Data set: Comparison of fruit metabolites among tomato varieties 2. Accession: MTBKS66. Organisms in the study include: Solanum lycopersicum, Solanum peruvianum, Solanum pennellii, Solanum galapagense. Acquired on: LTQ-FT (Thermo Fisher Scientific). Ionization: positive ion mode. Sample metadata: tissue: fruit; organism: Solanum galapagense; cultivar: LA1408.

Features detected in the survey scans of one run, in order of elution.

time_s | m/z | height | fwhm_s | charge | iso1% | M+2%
665 | 163.060 | 1.3e4 | 21 | - | - | -
665 | 810.432 | 1.1e4 | 65 | - | - | -
665 | 493.128 | 1.0e4 | 14 | - | - | -
667 | 308.081 | 6.4e4 | 14 | 2 | 23 | -
667 | 397.115 | 5.3e4 | 12 | 2 | 26 | -
667 | 403.097 | 4.4e4 | 14 | 2 | 35 | -
667 | 613.149 | 2.6e4 | 11 | 1 | 27 | 50
667 | 307.582 | 2.2e4 | 12 | - | - | -
667 | 1101.659 | 7.6e3 | 60 | - | - | -
667 | 239.212 | 7.3e3 | 37 | - | - | -
667 | 607.265 | 6.4e3 | 12 | - | - | -
669 | 266.232 | 2.0e4 | 58 | - | - | -
669 | 376.042 | 1.8e4 | 9 | - | - | -
670 | 307.076 | 2.0e4 | 11 | 1 | 30 | -
670 | 245.077 | 1.1e4 | 9 | - | - | -
674 | 811.378 | 5.9e3 | 29 | - | - | -
676 | 381.035 | 1.8e4 | 172 | - | - | -
676 | 308.091 | 8.6e3 | 27 | - | - | -
677 | 249.206 | 3.4e4 | 23 | - | - | -
677 | 168.065 | 1.2e4 | 31 | - | - | -
677 | 207.159 | 1.1e4 | 12 | - | - | -
677 | 551.351 | 7.5e3 | 9 | - | - | -
677 | 379.033 | 5.0e3 | 18 | - | - | -
679 | 195.087 | 1.3e4 | 9 | - | - | -
681 | 294.264 | 2.3e4 | 7 | - | - | -
681 | 245.077 | 1.3e4 | 11 | - | - | -
683 | 540.946 | 2.2e4 | 93 | - | - | -
683 | 541.281 | 9.8e3 | 50 | - | - | -
686 | 249.206 | 3.2e4 | 18 | - | - | -
686 | 142.098 | 7.8e3 | 25 | - | - | -
686 | 234.061 | 7.6e3 | 18 | - | - | -
688 | 364.065 | 7.9e4 | 7 | - | - | -
688 | 245.077 | 1.2e4 | 11 | - | - | -
688 | 1119.723 | 8.8e3 | 87 | - | - | -
688 | 812.418 | 7.8e3 | 18 | - | - | -
692 | 376.041 | 1.7e4 | 11 | - | - | -
692 | 625.275 | 6.0e3 | 27 | - | - | -
692 | 295.267 | 5.3e3 | 47 | - | - | -
694 | 810.932 | 7.7e3 | 41 | - | - | -
696 | 325.113 | 1.5e4 | 28 | - | - | -
696 | 378.043 | 6.7e3 | 45 | - | - | -
696 | 235.060 | 4.9e3 | 18 | - | - | -
697 | 198.185 | 1.4e4 | 74 | - | - | -
697 | 207.159 | 1.1e4 | 28 | - | - | -
699 | 182.081 | 1.6e4 | 6 | - | - | -
699 | 438.117 | 1.4e4 | 15 | - | - | -
699 | 223.108 | 1.2e4 | 19 | - | - | -
703 | 489.146 | 9.9e4 | 7 | - | - | -
703 | 279.159 | 5.4e3 | 62 | - | - | -
705 | 236.184 | 2.9e4 | 16 | - | - | -
705 | 376.042 | 1.8e4 | 23 | - | - | -
705 | 176.055 | 1.6e4 | 6 | - | - | -
707 | 188.055 | 3.7e4 | 8 | - | - | -
709 | 173.128 | 9.3e4 | 6 | - | - | -
709 | 610.210 | 1.2e4 | 34 | - | - | -
709 | 427.144 | 1.0e4 | 11 | - | - | -
709 | 1101.727 | 5.2e3 | 18 | - | - | -
711 | 319.150 | 9.1e4 | 9 | - | - | -
711 | 380.300 | 3.1e4 | 9 | - | - | -
712 | 241.154 | 1.2e4 | 22 | - | - | -
714 | 348.070 | 3.3e4 | 5 | - | - | -
714 | 380.036 | 8.9e3 | 23 | - | - | -
714 | 239.212 | 7.7e3 | 19 | - | - | -
714 | 236.177 | 5.3e3 | 13 | - | - | -
716 | 284.099 | 6.2e4 | 7 | - | - | -
716 | 143.118 | 1.1e4 | 12 | - | - | -
718 | 345.121 | 3.4e4 | 7 | - | - | -
721 | 223.107 | 5.8e4 | 5 | - | - | -
721 | 182.081 | 5.8e4 | 5 | - | - | -
721 | 249.206 | 3.2e4 | 32 | - | - | -
721 | 378.039 | 1.8e4 | 67 | - | - | -
721 | 142.097 | 1.6e4 | 42 | - | - | -
722 | 182.081 | 7.2e4 | 5 | - | - | -
722 | 223.108 | 6.2e4 | 6 | - | - | -
722 | 318.118 | 3.5e4 | 10 | - | - | -
722 | 413.058 | 1.2e4 | 8 | - | - | -
722 | 226.011 | 1.1e4 | 8 | - | - | -
722 | 612.207 | 9.2e3 | 53 | - | - | -
722 | 325.139 | 7.6e3 | 8 | - | - | -
724 | 319.150 | 7.9e4 | 8 | - | - | -
724 | 173.128 | 6.6e4 | 8 | - | - | -
724 | 205.082 | 2.5e4 | 13 | - | - | -
724 | 610.273 | 1.9e4 | 16 | - | - | -
724 | 392.129 | 1.9e4 | 6 | - | - | -
724 | 796.327 | 1.5e4 | 10 | - | - | -
724 | 382.029 | 1.3e4 | 46 | - | - | -
724 | 380.040 | 6.5e3 | 13 | - | - | -
726 | 540.945 | 1.9e4 | 18 | - | - | -
726 | 903.937 | 1.6e4 | 13 | 1 | 56 | -
727 | 185.165 | 1.3e4 | 16 | - | - | -
729 | 455.151 | 7.8e4 | 8 | - | - | -
729 | 339.155 | 7.1e4 | 5 | - | - | -
731 | 268.099 | 6.4e4 | 6 | - | - | -
731 | 370.153 | 5.0e4 | 6 | - | - | -
731 | 551.194 | 3.7e4 | 6 | - | - | -
731 | 269.101 | 3.6e4 | 6 | - | - | -
732 | 132.102 | 2.8e4 | 10 | - | - | -
732 | 1118.722 | 1.2e4 | 27 | - | - | -
734 | 380.300 | 4.3e4 | 8 | - | - | -
734 | 338.253 | 1.7e4 | 10 | - | - | -
736 | 179.118 | 4.2e4 | 8 | - | - | -
737 | 284.093 | 1.3e4 | 14 | - | - | -
739 | 253.128 | 6.1e4 | 7 | - | - | -
739 | 384.222 | 2.9e4 | 10 | - | - | -
739 | 285.095 | 8.5e3 | 10 | - | - | -
741 | 249.206 | 3.2e4 | 17 | - | - | -
741 | 469.353 | 2.0e4 | 74 | - | - | -
741 | 266.232 | 1.9e4 | 10 | - | - | -
742 | 380.032 | 8.1e4 | 17 | - | - | -
747 | 269.088 | 7.0e4 | 6 | - | - | -
747 | 285.096 | 5.1e4 | 6 | 1 | 19 | -
747 | 249.206 | 3.5e4 | 25 | - | - | -
747 | 892.372 | 1.7e4 | 6 | - | - | -
747 | 464.158 | 1.4e4 | 21 | - | - | -
750 | 195.088 | 1.2e4 | 14 | - | - | -
750 | 810.876 | 1.1e4 | 87 | - | - | -
752 | 294.264 | 2.4e4 | 51 | - | - | -
752 | 314.091 | 2.1e4 | 5 | - | - | -
754 | 253.128 | 5.9e4 | 10 | - | - | -
754 | 236.184 | 3.1e4 | 31 | - | - | -
754 | 168.088 | 9.6e3 | 9 | - | - | -
755 | 270.155 | 2.4e4 | 7 | - | - | -
755 | 590.230 | 2.1e4 | 9 | - | - | -
757 | 186.173 | 5.0e4 | 7 | - | - | -
757 | 286.092 | 2.4e4 | 7 | - | - | -
757 | 204.087 | 1.3e4 | 25 | - | - | -
757 | 324.207 | 1.2e4 | 140 | - | - | -
757 | 609.298 | 1.2e4 | 17 | - | - | -
757 | 812.418 | 9.9e3 | 12 | - | - | -
757 | 163.060 | 7.4e3 | 18 | - | - | -
759 | 540.611 | 2.9e4 | 25 | - | - | -
760 | 235.182 | 1.5e4 | 19 | - | - | -
760 | 207.159 | 1.4e4 | 14 | - | - | -
760 | 198.185 | 1.4e4 | 14 | - | - | -
760 | 195.088 | 1.3e4 | 9 | - | - | -
760 | 376.045 | 6.0e3 | 23 | - | - | -
762 | 380.032 | 8.7e4 | 27 | - | - | -
762 | 325.113 | 2.4e4 | 28 | - | - | -
762 | 266.232 | 2.1e4 | 20 | - | - | -
762 | 391.284 | 1.1e4 | 74 | - | - | -
764 | 494.169 | 2.7e4 | 7 | - | - | -
764 | 371.145 | 1.0e4 | 11 | - | - | -
764 | 379.042 | 5.2e3 | 16 | - | - | -
768 | 185.666 | 2.3e4 | 5 | - | - | -
768 | 380.041 | 7.1e3 | 16 | - | - | -
770 | 221.092 | 3.3e4 | 7 | - | - | -
770 | 266.232 | 2.3e4 | 14 | - | - | -
770 | 142.097 | 2.1e4 | 32 | - | - | -
770 | 278.095 | 2.1e4 | 7 | - | - | -
770 | 277.089 | 1.4e4 | 7 | - | - | -
771 | 186.173 | 3.3e4 | 7 | - | - | -
771 | 268.104 | 1.4e4 | 5 | - | - | -
771 | 810.934 | 9.0e3 | 20 | - | - | -
771 | 612.207 | 8.4e3 | 29 | - | - | -
773 | 538.127 | 6.9e4 | 9 | - | - | -
773 | 379.038 | 4.6e4 | 231 | - | - | -
773 | 636.206 | 1.6e4 | 20 | - | - | -
773 | 810.875 | 7.5e3 | 33 | - | - | -
775 | 469.353 | 2.1e4 | 18 | 1 | 40 | -
775 | 309.998 | 1.1e4 | 51 | - | - | -
777 | 294.118 | 9.6e4 | 9 | - | - | -
777 | 609.270 | 6.3e4 | 35 | - | - | -
777 | 322.150 | 3.6e4 | 13 | - | - | -
777 | 249.206 | 3.3e4 | 11 | - | - | -
777 | 885.365 | 3.1e4 | 11 | - | - | -
777 | 315.048 | 2.8e4 | 13 | - | - | -
777 | 575.158 | 2.5e4 | 9 | - | - | -
777 | 299.074 | 1.0e4 | 13 | - | - | -
779 | 380.032 | 9.9e4 | 36 | - | - | -
779 | 377.043 | 4.4e4 | 11 | - | - | -
779 | 811.436 | 6.5e3 | 11 | - | - | -
782 | 286.092 | 3.2e4 | 8 | - | - | -
782 | 342.140 | 3.0e4 | 9 | - | - | -
782 | 298.150 | 2.4e4 | 11 | - | - | -
784 | 267.144 | 2.7e4 | 8 | - | - | -
784 | 368.155 | 1.2e4 | 9 | - | - | -
786 | 266.233 | 2.6e4 | 44 | - | - | -
786 | 1123.676 | 8.2e3 | 34 | - | - | -
786 | 625.275 | 5.8e3 | 28 | - | - | -
786 | 236.114 | 5.2e3 | 11 | - | - | -
788 | 342.141 | 8.1e4 | 5 | - | - | -
788 | 142.097 | 2.3e4 | 24 | - | - | -
788 | 285.085 | 8.1e3 | 9 | - | - | -
788 | 540.604 | 6.2e3 | 20 | - | - | -
790 | 610.273 | 2.8e4 | 61 | - | - | -
790 | 239.212 | 8.9e3 | 44 | - | - | -
790 | 810.447 | 4.9e3 | 14 | - | - | -
792 | 609.290 | 2.6e4 | 128 | - | - | -
792 | 810.432 | 1.2e4 | 61 | - | - | -
792 | 250.209 | 5.4e3 | 9 | - | - | -
794 | 648.207 | 6.5e4 | 24 | 1 | 28 | -
794 | 666.205 | 1.5e4 | 22 | - | - | -
794 | 368.137 | 9.3e3 | 15 | - | - | -
794 | 648.195 | 9.1e3 | 13 | - | - | -
795 | 379.038 | 4.5e4 | 20 | - | - | -
795 | 236.184 | 3.3e4 | 18 | - | - | -
795 | 378.039 | 2.2e4 | 11 | - | - | -
795 | 187.180 | 2.0e4 | 5 | - | - | -
797 | 271.074 | 5.7e4 | 7 | - | - | -
797 | 298.114 | 4.3e4 | 9 | - | - | -
797 | 812.275 | 2.1e4 | 9 | - | - | -
797 | 810.374 | 1.3e4 | 182 | - | - | -
799 | 187.180 | 8.5e4 | 5 | - | - | -
799 | 350.090 | 4.3e4 | 7 | - | - | -
799 | 541.281 | 1.2e4 | 61 | - | - | -
801 | 224.186 | 9.1e3 | 27 | - | - | -
802 | 434.169 | 5.8e4 | 9 | - | - | -
802 | 417.137 | 2.2e4 | 7 | - | - | -
802 | 294.264 | 2.2e4 | 16 | - | - | -
802 | 376.045 | 6.6e3 | 7 | - | - | -
804 | 177.102 | 6.4e4 | 7 | 1 | 15 | -
804 | 593.237 | 4.8e4 | 6 | - | - | -
804 | 218.129 | 4.7e4 | 7 | - | - | -
804 | 249.206 | 3.4e4 | 42 | - | - | -
804 | 501.208 | 2.4e4 | 7 | - | - | -
804 | 1139.650 | 1.1e4 | 70 | - | - | -
804 | 1102.662 | 5.4e3 | 28 | - | - | -
806 | 379.160 | 3.7e4 | 7 | - | - | -
806 | 267.144 | 3.3e4 | 13 | - | - | -
806 | 555.254 | 3.0e4 | 9 | - | - | -
806 | 361.149 | 2.8e4 | 9 | - | - | -
806 | 434.148 | 1.7e4 | 7 | - | - | -
806 | 350.171 | 1.5e4 | 7 | - | - | -
806 | 1119.724 | 1.0e4 | 49 | - | - | -
806 | 376.105 | 6.6e3 | 13 | - | - | -
808 | 294.264 | 2.6e4 | 42 | - | - | -
810 | 177.102 | 1.8e4 | 13 | - | - | -
810 | 380.042 | 5.3e3 | 53 | - | - | -
812 | 218.130 | 1.9e4 | 9 | - | - | -
813 | 298.114 | 4.1e4 | 5 | - | - | -
813 | 443.238 | 3.1e4 | 7 | - | - | -
813 | 1277.785 | 1.4e4 | 13 | - | - | -
815 | 383.144 | 3.6e4 | 9 | - | - | -
815 | 374.108 | 3.0e4 | 7 | - | - | -
817 | 631.197 | 9.8e4 | 9 | - | - | -
817 | 298.114 | 5.8e4 | 6 | - | - | -
817 | 288.053 | 1.6e4 | 7 | - | - | -
817 | 819.415 | 5.4e3 | 13 | - | - | -
819 | 143.118 | 1.2e4 | 94 | - | - | -
821 | 336.311 | 2.2e4 | 9 | - | - | -
823 | 380.148 | 8.9e4 | 7 | - | - | -
823 | 650.222 | 8.8e4 | 9 | 1 | 24 | -
823 | 325.149 | 3.3e4 | 7 | - | - | -
823 | 195.088 | 1.4e4 | 91 | - | - | -
823 | 1495.782 | 9.5e3 | 9 | - | - | -
823 | 378.046 | 5.5e3 | 18 | - | - | -
825 | 664.171 | 2.0e4 | 7 | - | - | -
825 | 309.997 | 1.2e4 | 33 | - | - | -
825 | 1101.661 | 6.2e3 | 14 | - | - | -
826 | 249.206 | 3.2e4 | 11 | 1 | 14 | -
828 | 680.232 | 2.3e4 | 9 | - | - | -
828 | 207.113 | 2.2e4 | 16 | - | - | -
828 | 370.153 | 2.1e4 | 9 | - | - | -
828 | 198.185 | 1.4e4 | 34 | - | - | -
828 | 190.107 | 9.9e3 | 7 | - | - | -
828 | 607.264 | 8.2e3 | 11 | - | - | -
830 | 377.041 | 4.9e4 | 93 | - | - | -
830 | 811.917 | 2.7e4 | 367 | - | - | -
830 | 308.000 | 1.0e4 | 73 | - | - | -
830 | 199.029 | 6.2e3 | 15 | - | - | -
832 | 540.946 | 2.8e4 | 36 | - | - | -
832 | 610.273 | 2.1e4 | 30 | - | - | -
832 | 204.087 | 7.5e3 | 12 | - | - | -
834 | 286.074 | 9.4e4 | 8 | 1 | 16 | -
834 | 355.102 | 1.9e4 | 16 | - | - | -
834 | 252.217 | 1.1e4 | 28 | - | - | -
834 | 551.351 | 1.0e4 | 30 | - | - | -
834 | 309.998 | 9.6e3 | 21 | - | - | -
834 | 1119.722 | 8.1e3 | 26 | - | - | -
835 | 380.032 | 9.2e4 | 55 | - | - | -
835 | 249.206 | 3.1e4 | 19 | - | - | -
835 | 142.097 | 2.8e4 | 39 | - | - | -
835 | 376.042 | 2.3e4 | 12 | - | - | -
835 | 266.232 | 2.0e4 | 14 | - | - | -
835 | 325.113 | 1.3e4 | 21 | - | - | -
835 | 1102.732 | 6.2e3 | 17 | - | - | -
837 | 248.186 | 3.6e4 | 6 | - | - | -
837 | 469.353 | 2.1e4 | 84 | - | - | -
837 | 818.913 | 1.4e4 | 97 | - | - | -
837 | 391.284 | 1.1e4 | 32 | - | - | -
837 | 378.043 | 6.1e3 | 57 | - | - | -
837 | 1124.681 | 6.0e3 | 23 | - | - | -
838 | 609.270 | 5.7e4 | 12 | - | - | -
838 | 272.095 | 4.7e4 | 6 | - | - | -
838 | 625.803 | 3.7e4 | 10 | 2 | 74 | -
838 | 428.206 | 1.2e4 | 14 | - | - | -
838 | 810.374 | 1.1e4 | 44 | - | - | -
842 | 207.113 | 2.9e4 | 9 | - | - | -
842 | 207.159 | 1.2e4 | 70 | - | - | -
842 | 609.240 | 5.2e3 | 17 | - | - | -
844 | 346.149 | 1.9e4 | 14 | - | - | -
844 | 239.212 | 8.2e3 | 23 | - | - | -
845 | 166.086 | 3.8e4 | 7 | - | - | -
845 | 292.212 | 3.5e4 | 7 | - | - | -
845 | 255.090 | 2.4e4 | 7 | - | - | -
845 | 425.155 | 2.1e4 | 7 | - | - | -
845 | 690.322 | 1.6e4 | 16 | - | - | -
845 | 1118.721 | 1.5e4 | 41 | - | - | -
849 | 142.097 | 2.4e4 | 18 | - | - | -
851 | 380.033 | 7.2e4 | 14 | 1 | 20 | -
851 | 601.174 | 2.8e4 | 9 | - | - | -
851 | 378.027 | 1.9e4 | 14 | - | - | -
852 | 610.210 | 1.8e4 | 9 | - | - | -
852 | 610.294 | 9.6e3 | 124 | - | - | -
854 | 414.284 | 5.3e4 | 10 | - | - | -
854 | 466.170 | 3.4e4 | 9 | - | - | -
854 | 372.237 | 2.2e4 | 9 | - | - | -
854 | 235.172 | 7.6e3 | 17 | - | - | -
856 | 518.222 | 4.5e4 | 7 | - | - | -
856 | 207.111 | 4.3e4 | 10 | - | - | -
858 | 376.042 | 1.9e4 | 18 | - | - | -
859 | 810.374 | 1.3e4 | 44 | 2 | 94 | -
863 | 818.912 | 1.6e4 | 50 | - | - | -
863 | 252.217 | 1.3e4 | 67 | - | - | -
863 | 541.280 | 1.1e4 | 17 | - | - | -
864 | 464.188 | 3.3e4 | 7 | - | - | -
864 | 462.160 | 2.9e4 | 24 | - | - | -
866 | 312.130 | 7.3e4 | 8 | - | - | -
866 | 272.095 | 7.0e4 | 6 | - | - | -
866 | 207.159 | 1.5e4 | 28 | - | - | -
868 | 1139.648 | 1.4e4 | 11 | - | - | -
870 | 379.038 | 4.6e4 | 35 | - | - | -
872 | 294.264 | 2.5e4 | 106 | - | - | -
872 | 376.042 | 2.1e4 | 16 | - | - | -
873 | 531.317 | 9.7e4 | 6 | - | - | -
873 | 332.116 | 3.8e4 | 6 | - | - | -
873 | 1119.725 | 9.5e3 | 23 | - | - | -
875 | 142.097 | 3.4e4 | 21 | - | - | -
877 | 609.241 | 5.5e3 | 12 | - | - | -
878 | 609.290 | 2.6e4 | 18 | - | - | -
880 | 609.270 | 6.7e4 | 11 | - | - | -
880 | 469.353 | 1.9e4 | 26 | - | - | -
880 | 224.186 | 1.1e4 | 17 | - | - | -
882 | 391.284 | 8.0e3 | 9 | - | - | -
884 | 382.029 | 1.2e4 | 47 | - | - | -
885 | 266.232 | 2.5e4 | 33 | - | - | -
887 | 541.280 | 1.3e4 | 19 | - | - | -
887 | 104.166 | 9.9e3 | 17 | - | - | -
889 | 556.216 | 4.6e4 | 8 | - | - | -
890 | 248.149 | 3.2e4 | 7 | - | - | -
890 | 332.116 | 2.4e4 | 5 | - | - | -
890 | 281.159 | 2.0e4 | 9 | - | - | -
892 | 195.088 | 1.3e4 | 35 | - | - | -
894 | 469.353 | 1.8e4 | 11 | - | - | -
894 | 1123.676 | 1.1e4 | 11 | - | - | -
894 | 810.874 | 1.0e4 | 26 | - | - | -
895 | 810.432 | 1.2e4 | 147 | 2 | 80 | -
895 | 1101.662 | 7.6e3 | 35 | - | - | -
897 | 380.032 | 9.7e4 | 31 | - | - | -
897 | 266.232 | 2.3e4 | 15 | - | - | -
901 | 143.118 | 1.2e4 | 19 | - | - | -
903 | 631.198 | 9.0e4 | 8 | 1 | 24 | -
903 | 236.184 | 4.3e4 | 18 | - | - | -
903 | 199.029 | 6.7e3 | 40 | - | - | -
905 | 610.273 | 2.4e4 | 129 | - | - | -
911 | 822.302 | 5.9e4 | 10 | 1 | 31 | -
911 | 142.097 | 3.6e4 | 37 | - | - | -
911 | 261.144 | 1.5e4 | 8 | - | - | -
913 | 377.041 | 5.1e4 | 50 | - | - | -
915 | 609.270 | 6.9e4 | 29 | - | - | -
915 | 540.946 | 3.6e4 | 73 | - | - | -
915 | 249.206 | 2.9e4 | 18 | - | - | -
915 | 376.042 | 2.5e4 | 35 | - | - | -
915 | 295.139 | 1.6e4 | 11 | - | - | -
917 | 499.229 | 2.0e4 | 10 | - | - | -
917 | 1139.650 | 7.4e3 | 12 | - | - | -
918 | 142.097 | 3.7e4 | 14 | - | - | -
918 | 472.138 | 2.6e4 | 10 | - | - | -
918 | 266.233 | 2.4e4 | 35 | - | - | -
918 | 407.191 | 2.2e4 | 19 | - | - | -
920 | 391.284 | 1.3e4 | 31 | - | - | -
920 | 224.186 | 1.0e4 | 40 | - | - | -
920 | 612.208 | 8.7e3 | 18 | - | - | -
921 | 810.376 | 1.2e4 | 52 | - | - | -
921 | 308.000 | 1.0e4 | 55 | - | - | -
921 | 607.264 | 6.1e3 | 21 | - | - | -
921 | 540.937 | 5.2e3 | 14 | - | - | -
923 | 811.416 | 8.6e4 | 419 | - | - | -
923 | 379.038 | 5.0e4 | 53 | - | - | -
923 | 309.144 | 3.3e4 | 8 | - | - | -
923 | 541.281 | 1.4e4 | 35 | - | - | -
923 | 309.998 | 1.3e4 | 63 | - | - | -
927 | 236.184 | 4.2e4 | 30 | - | - | -
927 | 456.148 | 1.5e4 | 7 | - | - | -
927 | 610.294 | 1.1e4 | 47 | - | - | -
928 | 373.076 | 9.3e4 | 14 | 1 | 17 | -
928 | 239.212 | 1.3e4 | 24 | - | - | -
930 | 142.097 | 3.5e4 | 11 | - | - | -
932 | 177.167 | 4.8e4 | 7 | - | - | -
932 | 284.207 | 3.9e4 | 9 | - | - | -
932 | 198.185 | 1.6e4 | 80 | - | - | -
932 | 355.066 | 1.6e4 | 7 | - | - | -
932 | 391.284 | 1.2e4 | 43 | - | - | -
933 | 392.148 | 3.0e4 | 9 | - | - | -
933 | 612.249 | 2.4e4 | 7 | - | - | -
935 | 323.160 | 3.3e4 | 11 | - | - | -
935 | 540.946 | 3.0e4 | 9 | - | - | -
935 | 595.213 | 2.7e4 | 7 | - | - | -
935 | 1495.798 | 1.2e4 | 32 | - | - | -
935 | 143.118 | 9.5e3 | 14 | - | - | -
